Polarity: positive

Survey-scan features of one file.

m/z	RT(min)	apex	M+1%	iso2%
171.995	8.85	2.0e1	-	-
114.968	8.85	1.0e1	-	-
101.009	8.85	5.1e0	-	-
149.955	8.86	7.1e0	-	-
102.088	8.86	4.1e0	-	-
102.012	8.87	5.1e0	-	-
147.964	8.88	6.1e0	-	-
112.522	8.89	1.0e1	-	-
102.007	8.89	4.1e0	-	-
153.986	8.90	1.3e1	-	-
145.935	8.90	1.2e1	-	-
149.968	8.90	6.1e0	-	-
102.091	8.91	6.2e0	-	-
241.890	8.92	2.4e1	-	-
169.983	8.92	1.9e1	-	-
100.012	8.92	7.9e0	-	-
144.985	8.92	5.1e0	-	-
154.995	8.93	2.9e1	-	-
115.969	8.93	2.3e1	-	-
303.883	8.93	1.4e1	-	-
149.958	8.93	1.1e1	-	-
159.971	8.94	2.0e1	-	-
141.000	8.94	1.8e1	-	-
275.894	8.94	8.1e0	-	-
101.066	8.96	4.1e0	-	-
165.987	8.96	1.5e1	-	-
201.009	8.97	1.3e1	-	-
146.982	8.97	5.1e0	-	-
484.106	8.97	2.0e0	-	-
475.245	8.98	1.3e1	-	-
143.964	9.00	2.0e1	-	-
499.138	9.00	2.0e0	-	-
121.066	9.01	3.6e1	-	-
486.101	9.01	2.5e1	-	-
243.888	9.02	9.1e0	-	-
313.941	9.02	3.0e0	-	-
102.510	9.03	3.0e0	-	-
303.889	9.04	1.3e1	-	-
114.977	9.04	1.0e1	-	-
358.815	9.04	3.0e0	-	-
267.127	9.06	2.4e1	-	-
115.969	9.07	2.0e1	-	-
147.061	9.07	8.1e0	-	-
111.983	9.07	2.7e1	-	-
110.524	9.07	5.1e0	-	-
222.058	9.07	4.1e0	-	-
177.042	9.07	2.0e0	-	-
102.014	9.08	8.1e0	-	-
125.968	9.08	5.7e0	-	-
139.991	9.09	2.4e1	-	-
124.963	9.10	6.1e0	-	-
441.078	9.10	4.1e0	-	-
119.050	9.10	3.0e0	-	-
108.018	9.10	3.0e0	-	-
171.996	9.11	2.6e1	-	-
241.889	9.11	2.3e1	-	-
169.980	9.11	2.0e1	-	-
113.015	9.11	1.3e1	-	-
275.896	9.11	1.0e1	-	-
212.890	9.11	3.0e0	-	-
165.984	9.12	9.1e0	-	-
100.509	9.13	2.9e1	-	-
303.884	9.13	1.4e1	-	-
178.997	9.13	5.1e0	-	-
446.287	9.13	3.0e0	-	-
117.934	9.14	4.1e0	-	-
159.967	9.15	1.6e1	-	-
410.168	9.15	1.5e1	-	-
137.965	9.15	6.1e0	-	-
167.987	9.15	5.1e0	-	-
165.992	9.16	1.0e1	-	-
129.953	9.16	6.1e0	-	-
488.271	9.17	1.1e1	-	-
100.013	9.17	1.1e1	-	-
109.523	9.17	7.0e0	-	-
101.506	9.17	3.0e0	-	-
149.950	9.17	8.1e0	-	-
127.969	9.17	6.1e0	-	-
243.889	9.18	1.2e1	-	-
467.224	9.18	1.0e1	-	-
176.974	9.18	4.1e0	-	-
110.964	9.18	3.0e0	-	-
203.045	9.20	3.0e0	-	-
236.938	9.21	1.0e1	-	-
409.174	9.22	3.5e1	-	-
171.997	9.22	1.8e1	-	-
140.999	9.22	1.0e1	-	-
121.066	9.23	2.4e1	-	-
112.958	9.23	1.1e1	-	-
141.004	9.23	8.1e0	-	-
389.188	9.23	1.4e1	-	-
144.986	9.23	7.3e0	-	-
102.088	9.23	5.4e0	-	-
114.972	9.24	1.5e1	-	-
466.220	9.26	2.3e1	-	-
145.929	9.26	1.7e1	-	-
100.959	9.27	4.1e0	-	-
101.040	9.27	3.4e0	-	-
111.522	9.28	2.4e1	-	-
121.068	9.28	1.8e1	-	-
127.976	9.28	4.1e0	-	-
158.002	9.29	1.3e1	-	-
139.992	9.30	3.3e1	-	-
260.893	9.30	5.1e0	-	-
124.966	9.31	9.1e0	-	-
125.972	9.32	7.1e0	-	-
275.898	9.32	6.1e0	-	-
182.982	9.33	2.7e1	-	-
147.974	9.33	8.1e0	-	-
236.942	9.34	9.1e0	-	-
139.024	9.34	5.7e0	-	-
184.987	9.34	2.6e1	-	-
113.020	9.36	1.1e1	-	-
114.981	9.36	7.1e0	-	-
258.894	9.38	1.8e1	-	-
185.990	9.38	8.1e0	-	-
170.982	9.38	5.1e0	-	-
100.074	9.38	3.0e0	-	-
111.987	9.39	2.3e1	-	-
154.997	9.39	2.0e1	-	-
153.998	9.39	6.1e0	-	-
101.510	9.39	4.1e0	-	-
115.966	9.39	2.8e1	-	-
159.963	9.39	2.1e1	-	-
155.975	9.39	6.1e0	-	-
176.977	9.40	5.7e0	-	-
184.990	9.41	2.5e1	-	-
101.070	9.41	4.1e0	-	-
182.190	9.41	2.0e0	-	-
112.517	9.42	1.4e1	-	-
101.009	9.42	4.1e0	-	-
188.985	9.42	3.0e0	-	-
171.998	9.45	1.8e1	-	-
143.055	9.45	3.7e0	-	-
241.890	9.45	3.2e1	-	-
114.972	9.45	1.2e1	-	-
258.889	9.46	1.8e1	-	-
143.961	9.48	2.0e1	-	-
101.074	9.48	8.1e0	-	-
102.091	9.49	9.1e0	-	-
185.984	9.49	7.1e0	-	-
163.996	9.49	5.1e0	-	-
199.983	9.50	8.1e0	-	-
116.979	9.50	3.0e0	-	-
111.520	9.50	1.9e1	-	-
145.933	9.52	1.3e1	-	-
171.152	9.52	3.0e0	-	-
158.007	9.53	1.5e1	-	-
113.518	9.55	3.0e0	-	-
154.990	9.56	2.5e1	-	-
112.519	9.56	1.4e1	-	-
243.898	9.56	7.9e0	-	-
100.509	9.57	3.3e1	-	-
111.983	9.57	2.6e1	-	-
115.968	9.57	2.3e1	-	-
130.012	9.57	1.2e1	-	-
114.011	9.58	4.1e0	-	-
159.965	9.59	1.8e1	-	-
137.968	9.59	5.1e0	-	-
140.994	9.60	1.2e1	-	-
253.916	9.60	1.0e1	-	-
139.990	9.61	2.9e1	-	-
169.975	9.61	1.4e1	-	-
110.974	9.61	5.1e0	-	-
102.011	9.61	7.1e0	-	-
204.971	9.61	6.1e0	-	-
236.947	9.61	6.0e0	-	-
241.886	9.62	3.0e1	-	-
171.149	9.62	4.1e0	-	-
169.980	9.64	2.2e1	-	-
242.886	9.64	9.1e0	-	-
139.023	9.64	4.0e0	-	-
101.506	9.65	5.1e0	-	-
114.023	9.65	4.1e0	-	-
102.016	9.66	9.0e0	-	-
208.943	9.66	6.1e0	-	-
456.786	9.66	2.0e0	-	-
171.992	9.67	1.8e1	-	-
199.982	9.67	6.1e0	-	-
114.969	9.69	9.1e0	-	-
115.965	9.70	2.3e1	-	-
112.519	9.70	1.7e1	-	-
159.969	9.70	1.5e1	-	-
114.974	9.70	1.2e1	-	-
303.892	9.70	1.1e1	-	-
102.127	9.70	5.7e0	-	-
100.011	9.71	1.1e1	-	-
110.912	9.71	3.0e0	-	-
129.034	9.71	3.0e0	-	-
110.524	9.72	7.4e0	-	-
241.890	9.72	2.9e1	-	-
258.890	9.72	2.3e1	-	-
126.964	9.73	6.2e0	-	-
117.935	9.74	8.1e0	-	-
122.978	9.74	4.1e0	-	-
111.985	9.76	2.9e1	-	-
112.965	9.76	1.3e1	-	-
101.009	9.76	5.1e0	-	-
115.969	9.77	2.4e1	-	-
258.897	9.77	1.9e1	-	-
